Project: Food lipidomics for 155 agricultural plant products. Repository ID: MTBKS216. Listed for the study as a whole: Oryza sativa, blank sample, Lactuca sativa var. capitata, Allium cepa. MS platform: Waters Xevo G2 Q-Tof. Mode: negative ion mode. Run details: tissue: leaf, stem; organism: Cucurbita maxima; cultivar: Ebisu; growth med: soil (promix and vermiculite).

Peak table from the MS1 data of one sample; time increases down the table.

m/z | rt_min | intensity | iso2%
492.109 | 2.48 | 2.6e2 | -
107.025 | 2.48 | 2.2e2 | -
162.837 | 2.48 | 4.6e2 | -
187.864 | 2.49 | 3.7e2 | -
454.293 | 2.49 | 2.8e2 | -
748.471 | 2.50 | 4.9e2 | -
479.315 | 2.50 | 4.5e2 | -
124.051 | 2.50 | 2.2e2 | -
142.885 | 2.51 | 2.7e2 | -
254.219 | 2.51 | 4.2e2 | -
806.503 | 2.51 | 2.5e2 | -
148.048 | 2.51 | 4.6e2 | -
852.527 | 2.51 | 3.6e2 | -
199.803 | 2.52 | 3.6e2 | -
610.378 | 2.52 | 2.3e2 | -
841.483 | 2.53 | 3.6e2 | -
663.421 | 2.53 | 2.9e2 | -
210.946 | 2.53 | 2.3e2 | -
671.466 | 2.53 | 5.8e2 | -
144.880 | 2.53 | 5.0e2 | -
637.381 | 2.53 | 5.4e2 | -
375.309 | 2.53 | 4.3e2 | -
141.868 | 2.54 | 2.6e2 | -
182.834 | 2.54 | 2.3e2 | -
253.215 | 2.54 | 6.3e2 | -
851.520 | 2.54 | 6.3e2 | -
760.251 | 2.54 | 3.7e2 | -
320.712 | 2.55 | 3.0e2 | -
253.219 | 2.55 | 6.6e2 | -
653.430 | 2.55 | 6.0e2 | -
257.818 | 2.56 | 4.8e2 | -
750.455 | 2.56 | 3.4e2 | -
158.975 | 2.56 | 2.5e2 | -
647.405 | 2.56 | 2.2e2 | -
255.815 | 2.56 | 3.3e2 | -
189.861 | 2.56 | 2.3e2 | -
123.056 | 2.57 | 3.7e2 | -
322.715 | 2.57 | 3.5e2 | -
691.434 | 2.58 | 3.2e2 | -
106.039 | 2.58 | 2.7e2 | -
221.846 | 2.58 | 8.0e2 | -
796.484 | 2.58 | 5.8e2 | -
137.010 | 2.58 | 2.2e2 | -
695.476 | 2.59 | 5.0e2 | -
671.455 | 2.59 | 4.2e2 | -
187.862 | 2.59 | 3.7e2 | -
853.492 | 2.59 | 2.9e2 | -
164.836 | 2.59 | 2.5e2 | -
261.894 | 2.59 | 2.2e2 | -
694.453 | 2.59 | 4.1e2 | -
139.009 | 2.59 | 2.1e2 | -
144.882 | 2.60 | 2.6e2 | -
320.725 | 2.60 | 2.2e2 | -
867.504 | 2.60 | 2.1e2 | -
320.716 | 2.60 | 3.3e2 | -
100.935 | 2.60 | 2.3e2 | -
917.571 | 2.60 | 2.2e2 | -
167.878 | 2.61 | 2.6e2 | -
841.462 | 2.61 | 2.4e2 | -
916.552 | 2.61 | 2.3e2 | -
563.166 | 2.62 | 4.6e2 | -
199.802 | 2.62 | 7.6e2 | -
561.167 | 2.63 | 2.9e2 | -
653.415 | 2.63 | 2.8e2 | -
110.034 | 2.63 | 2.4e2 | -
669.444 | 2.64 | 7.6e2 | -
109.041 | 2.64 | 7.5e2 | -
221.841 | 2.64 | 7.0e2 | -
158.975 | 2.65 | 3.5e2 | -
425.162 | 2.66 | 3.4e2 | -
132.869 | 2.66 | 2.4e2 | -
182.839 | 2.66 | 2.0e2 | -
146.963 | 2.66 | 2.0e2 | -
142.878 | 2.67 | 3.0e2 | -
187.938 | 2.68 | 2.3e2 | -
762.249 | 2.69 | 5.0e2 | -
999.590 | 2.69 | 5.3e2 | -
1065.542 | 2.69 | 5.3e2 | -
635.392 | 2.69 | 5.2e2 | -
322.710 | 2.69 | 2.3e2 | -
760.259 | 2.70 | 5.6e2 | -
106.043 | 2.70 | 2.3e2 | -
255.819 | 2.70 | 5.1e2 | -
988.552 | 2.70 | 3.7e2 | -
253.215 | 2.70 | 3.4e2 | -
609.380 | 2.70 | 2.9e2 | -
1004.556 | 2.71 | 5.4e2 | -
137.006 | 2.71 | 2.4e2 | -
1030.573 | 2.71 | 3.0e2 | -
646.420 | 2.71 | 2.9e2 | -
763.253 | 2.71 | 2.7e2 | -
987.550 | 2.71 | 5.2e2 | -
691.425 | 2.72 | 3.2e2 | -
988.529 | 2.72 | 2.8e2 | -
187.869 | 2.72 | 2.4e2 | -
671.476 | 2.72 | 3.8e2 | -
995.550 | 2.72 | 2.9e2 | -
1014.581 | 2.73 | 6.8e2 | -
253.219 | 2.73 | 2.9e2 | -
995.572 | 2.73 | 2.4e2 | -
761.247 | 2.73 | 4.1e2 | -
106.037 | 2.73 | 3.5e2 | -
142.883 | 2.73 | 2.4e2 | -
144.883 | 2.73 | 4.2e2 | -
142.880 | 2.74 | 2.8e2 | -
831.509 | 2.74 | 2.7e2 | -
160.843 | 2.74 | 4.3e2 | -
695.464 | 2.76 | 3.0e2 | -
854.514 | 2.76 | 5.8e2 | -
998.588 | 2.77 | 3.4e2 | -
635.385 | 2.77 | 2.8e2 | -
766.483 | 2.77 | 2.1e2 | -
134.032 | 2.77 | 2.0e2 | -
847.495 | 2.78 | 7.9e2 | -
757.468 | 2.78 | 2.3e2 | -
187.863 | 2.78 | 3.2e2 | -
831.497 | 2.79 | 6.8e2 | -
858.432 | 2.79 | 3.3e2 | -
134.864 | 2.79 | 2.5e2 | -
322.714 | 2.79 | 2.0e2 | -
160.839 | 2.79 | 5.1e2 | -
320.714 | 2.79 | 3.2e2 | -
945.600 | 2.79 | 2.5e2 | -
695.477 | 2.79 | 2.7e2 | -
148.052 | 2.79 | 2.4e2 | -
773.471 | 2.79 | 2.4e2 | -
848.530 | 2.80 | 3.4e2 | -
261.890 | 2.80 | 3.6e2 | -
195.813 | 2.81 | 7.7e2 | -
257.820 | 2.81 | 4.6e2 | -
255.818 | 2.81 | 2.5e2 | -
255.824 | 2.81 | 4.4e2 | -
758.473 | 2.82 | 4.1e2 | -
223.831 | 2.82 | 2.2e2 | -
670.456 | 2.82 | 3.9e2 | -
162.840 | 2.82 | 3.9e2 | -
856.527 | 2.83 | 5.4e2 | -
160.844 | 2.83 | 2.9e2 | -
691.424 | 2.83 | 2.8e2 | -
320.716 | 2.84 | 3.0e2 | -
672.464 | 2.84 | 2.9e2 | -
910.572 | 2.84 | 2.2e2 | -
418.335 | 2.84 | 5.3e2 | -
691.436 | 2.84 | 5.2e2 | -
953.582 | 2.84 | 2.1e2 | -
762.241 | 2.85 | 5.1e2 | -
760.488 | 2.85 | 6.8e2 | -
838.504 | 2.85 | 2.2e2 | -
255.820 | 2.86 | 5.3e2 | -
187.940 | 2.86 | 4.7e2 | -
882.562 | 2.86 | 3.2e2 | -
934.555 | 2.86 | 3.1e2 | -
838.524 | 2.86 | 2.8e2 | -
865.574 | 2.86 | 5.2e2 | -
759.489 | 2.86 | 5.0e2 | -
850.546 | 2.86 | 3.9e2 | -
898.585 | 2.86 | 3.9e2 | -
928.599 | 2.86 | 3.7e2 | -
418.064 | 2.86 | 3.3e2 | -
697.480 | 2.86 | 2.5e2 | -
997.570 | 2.87 | 6.4e2 | -
401.159 | 2.87 | 2.5e2 | -
918.578 | 2.87 | 2.5e2 | -
136.863 | 2.87 | 2.2e2 | -
929.590 | 2.87 | 2.0e2 | -
760.261 | 2.88 | 3.2e2 | -
987.568 | 2.88 | 2.6e2 | -
826.487 | 2.91 | 6.4e2 | -
144.884 | 2.91 | 5.7e2 | -
831.493 | 2.91 | 6.5e2 | -
158.977 | 2.91 | 3.7e2 | -
672.456 | 2.91 | 3.5e2 | -
100.935 | 2.91 | 3.4e2 | -
924.547 | 2.91 | 3.3e2 | -
401.166 | 2.91 | 2.4e2 | -
695.475 | 2.92 | 4.3e2 | -
905.472 | 2.92 | 2.3e2 | -
848.508 | 2.92 | 2.2e2 | -
527.291 | 2.92 | 4.3e2 | -
894.515 | 2.92 | 2.3e2 | -
195.808 | 2.93 | 8.1e2 | -
928.592 | 2.93 | 3.9e2 | -
169.878 | 2.93 | 2.4e2 | -
182.837 | 2.94 | 3.0e2 | -
998.592 | 2.94 | 2.7e2 | -
513.310 | 2.94 | 2.6e2 | -
291.195 | 2.94 | 3.8e2 | -
869.508 | 2.94 | 7.6e2 | -
834.520 | 2.94 | 3.8e2 | -
142.884 | 2.94 | 2.8e2 | -
919.508 | 2.94 | 2.8e2 | -
134.866 | 2.94 | 2.7e2 | -
954.511 | 2.94 | 2.1e2 | -
221.847 | 2.95 | 7.1e2 | -
840.529 | 2.95 | 5.0e2 | -
914.379 | 2.95 | 4.7e2 | -
845.491 | 2.95 | 3.1e2 | -
873.548 | 2.96 | 3.7e2 | -
791.529 | 2.96 | 2.7e2 | -
833.523 | 2.98 | 7.2e2 | -
832.548 | 2.98 | 6.1e2 | -
828.486 | 2.98 | 5.3e2 | -
609.386 | 2.98 | 3.9e2 | -
320.709 | 2.98 | 3.1e2 | -
444.092 | 2.98 | 7.6e2 | -
442.089 | 2.98 | 3.5e2 | -
930.383 | 2.98 | 2.7e2 | -
127.053 | 3.00 | 2.2e2 | -
758.466 | 3.00 | 2.0e2 | -
160.841 | 3.00 | 6.1e2 | -
671.465 | 3.00 | 5.1e2 | -
670.449 | 3.00 | 4.6e2 | -
864.582 | 3.01 | 2.7e2 | -
150.063 | 3.01 | 2.3e2 | -
847.494 | 3.01 | 5.5e2 | -
144.882 | 3.01 | 4.5e2 | -
257.827 | 3.01 | 3.9e2 | -
946.603 | 3.03 | 5.7e2 | -
695.460 | 3.03 | 3.4e2 | -
959.608 | 3.03 | 3.9e2 | -
847.508 | 3.03 | 2.4e2 | -
759.476 | 3.04 | 3.1e2 | -
860.536 | 3.04 | 2.6e2 | -
958.592 | 3.05 | 5.2e2 | -
968.516 | 3.05 | 2.6e2 | -
106.038 | 3.06 | 2.5e2 | -
669.450 | 3.06 | 7.7e2 | -
824.469 | 3.06 | 7.0e2 | -
793.505 | 3.06 | 3.9e2 | -
635.387 | 3.06 | 3.4e2 | -
261.895 | 3.06 | 2.5e2 | -
144.875 | 3.06 | 2.0e2 | -
199.806 | 3.06 | 5.6e2 | -
860.556 | 3.06 | 5.1e2 | -
162.840 | 3.06 | 3.7e2 | -
992.594 | 3.06 | 3.6e2 | -
320.719 | 3.06 | 2.6e2 | -
947.606 | 3.06 | 2.2e2 | -
144.885 | 3.07 | 2.3e2 | -
142.882 | 3.07 | 2.2e2 | -
693.448 | 3.08 | 4.6e2 | -
255.821 | 3.08 | 3.5e2 | -
162.835 | 3.08 | 2.6e2 | -
856.545 | 3.08 | 5.9e2 | -
834.564 | 3.08 | 6.4e2 | -
842.561 | 3.08 | 5.4e2 | -
693.440 | 3.08 | 3.6e2 | -
692.441 | 3.08 | 2.6e2 | -
219.846 | 3.09 | 6.6e2 | -
956.517 | 3.09 | 3.7e2 | -
827.487 | 3.09 | 2.9e2 | -
100.933 | 3.10 | 4.5e2 | -
622.424 | 3.10 | 4.4e2 | -
812.471 | 3.10 | 3.8e2 | -
257.820 | 3.10 | 3.6e2 | -
759.490 | 3.10 | 3.1e2 | -
612.390 | 3.11 | 6.3e2 | -
322.716 | 3.11 | 3.7e2 | -
817.534 | 3.11 | 3.3e2 | -
900.577 | 3.11 | 3.3e2 | -
663.427 | 3.11 | 3.0e2 | -
136.050 | 3.11 | 2.7e2 | -
636.412 | 3.11 | 5.0e2 | -
832.450 | 3.11 | 4.1e2 | -
777.464 | 3.11 | 3.5e2 | -
825.493 | 3.13 | 3.9e2 | -
736.260 | 3.13 | 3.9e2 | -
744.487 | 3.14 | 6.3e2 | -
671.463 | 3.14 | 4.6e2 | -
160.844 | 3.14 | 2.3e2 | -
123.055 | 3.14 | 2.1e2 | -
926.577 | 3.16 | 2.8e2 | -
910.586 | 3.17 | 5.0e2 | -
816.540 | 3.17 | 5.0e2 | -
695.471 | 3.17 | 3.0e2 | -
823.548 | 3.18 | 4.6e2 | -
978.410 | 3.19 | 4.0e2 | -
922.603 | 3.20 | 7.1e2 | -
923.591 | 3.20 | 6.4e2 | -
951.434 | 3.22 | 3.1e2 | -
876.597 | 3.22 | 2.9e2 | -
597.394 | 3.23 | 3.4e2 | -
691.424 | 3.23 | 3.1e2 | -
801.545 | 3.25 | 4.2e2 | -
713.431 | 3.25 | 3.1e2 | -
910.567 | 3.27 | 2.5e2 | -
860.562 | 3.28 | 6.0e2 | -
158.976 | 3.28 | 3.5e2 | -
899.337 | 3.30 | 2.1e2 | -
794.500 | 3.31 | 7.0e2 | -
763.447 | 3.31 | 5.2e2 | -
100.932 | 3.31 | 3.5e2 | -
795.516 | 3.31 | 3.1e2 | -
835.564 | 3.32 | 7.8e2 | -
284.271 | 3.32 | 5.2e2 | -
671.460 | 3.32 | 3.8e2 | -
485.282 | 3.32 | 2.6e2 | -
638.422 | 3.35 | 7.6e2 | -
1135.612 | 3.35 | 5.9e2 | -
738.268 | 3.35 | 3.0e2 | -
322.714 | 3.35 | 2.9e2 | -
937.621 | 3.35 | 2.4e2 | -
736.266 | 3.37 | 5.3e2 | -
788.515 | 3.37 | 2.5e2 | -
772.539 | 3.38 | 3.4e2 | -
958.534 | 3.40 | 3.6e2 | -
124.052 | 3.40 | 2.6e2 | -
909.552 | 3.41 | 2.3e2 | -
199.805 | 3.42 | 3.7e2 | -
162.839 | 3.42 | 2.5e2 | -
731.452 | 3.42 | 2.1e2 | -
727.452 | 3.43 | 2.9e2 | -
695.465 | 3.43 | 2.5e2 | -
712.489 | 3.44 | 5.4e2 | -
827.503 | 3.44 | 4.7e2 | -
684.520 | 3.44 | 4.1e2 | -
221.839 | 3.44 | 3.5e2 | -
713.505 | 3.44 | 3.2e2 | -
819.562 | 3.44 | 2.8e2 | -
693.456 | 3.44 | 5.3e2 | -
144.883 | 3.44 | 5.2e2 | -
715.460 | 3.44 | 4.0e2 | -
999.556 | 3.44 | 7.5e2 | -
730.519 | 3.44 | 6.7e2 | -
888.614 | 3.44 | 4.4e2 | -
1000.577 | 3.45 | 3.8e2 | -
796.528 | 3.45 | 2.7e2 | -
729.464 | 3.46 | 7.2e2 | -
796.514 | 3.46 | 4.0e2 | -
972.557 | 3.48 | 6.0e2 | -
1020.598 | 3.51 | 6.5e2 | -
887.367 | 3.60 | 7.9e2 | -
144.878 | 3.62 | 2.6e2 | -
764.520 | 3.62 | 2.5e2 | -
846.525 | 3.68 | 4.4e2 | -
757.486 | 3.71 | 4.8e2 | -
850.554 | 3.74 | 6.6e2 | -
812.500 | 3.78 | 7.7e2 | -
827.549 | 3.78 | 5.7e2 | -
847.510 | 3.78 | 5.4e2 | -
1464.002 | 3.84 | 4.1e2 | -
137.008 | 3.84 | 2.8e2 | -
1437.022 | 3.91 | 5.7e2 | -
815.562 | 3.95 | 4.8e2 | -
1492.027 | 3.95 | 3.0e2 | -
771.510 | 3.97 | 4.4e2 | -
1434.001 | 4.01 | 5.2e2 | -
1582.078 | 4.01 | 3.1e2 | -
935.515 | 4.01 | 2.0e2 | -
109.041 | 4.04 | 8.0e2 | -
767.531 | 4.04 | 5.8e2 | -
1488.012 | 4.04 | 3.0e2 | -
915.597 | 4.07 | 5.7e2 | -
813.553 | 4.07 | 3.2e2 | -
746.514 | 4.10 | 2.9e2 | -
792.516 | 4.11 | 6.8e2 | -
778.544 | 4.11 | 3.2e2 | -
866.532 | 4.11 | 2.3e2 | -
919.644 | 4.14 | 7.4e2 | -
812.558 | 4.14 | 7.2e2 | -
158.973 | 4.14 | 6.0e2 | -
1474.036 | 4.14 | 4.0e2 | -
856.532 | 4.14 | 3.2e2 | -
277.221 | 4.14 | 2.8e2 | -
1470.045 | 4.17 | 8.1e2 | -
1560.093 | 4.17 | 3.5e2 | -
951.503 | 4.19 | 8.1e2 | -
1505.080 | 4.19 | 5.9e2 | -
1561.127 | 4.19 | 4.3e2 | -
990.632 | 4.22 | 8.3e2 | -
1004.609 | 4.22 | 3.1e2 | -
1583.116 | 4.22 | 2.5e2 | -
843.588 | 4.25 | 4.1e2 | -
795.536 | 4.25 | 2.8e2 | -
485.283 | 4.25 | 2.3e2 | -
1498.067 | 4.27 | 6.4e2 | -
817.527 | 4.27 | 4.3e2 | -
891.400 | 4.27 | 4.3e2 | -
158.976 | 4.27 | 2.8e2 | -
886.604 | 4.27 | 2.4e2 | -
847.490 | 4.29 | 3.8e2 | -
320.716 | 4.29 | 3.6e2 | -
182.837 | 4.29 | 3.4e2 | -
983.501 | 4.29 | 2.8e2 | -
870.533 | 4.31 | 4.2e2 | -
1586.138 | 4.31 | 3.8e2 | -
100.935 | 4.31 | 3.3e2 | -
756.481 | 4.31 | 3.2e2 | -
866.574 | 4.32 | 8.4e2 | -
861.566 | 4.32 | 3.0e2 | -
1491.047 | 4.32 | 2.5e2 | -
691.442 | 4.32 | 2.0e2 | -
932.661 | 4.34 | 5.5e2 | -
766.545 | 4.34 | 4.9e2 | -
719.481 | 4.34 | 3.8e2 | -
812.558 | 4.36 | 5.0e2 | -
1496.082 | 4.36 | 4.5e2 | -
986.521 | 4.36 | 4.1e2 | -
728.515 | 4.36 | 2.6e2 | -
854.594 | 4.37 | 5.6e2 | -
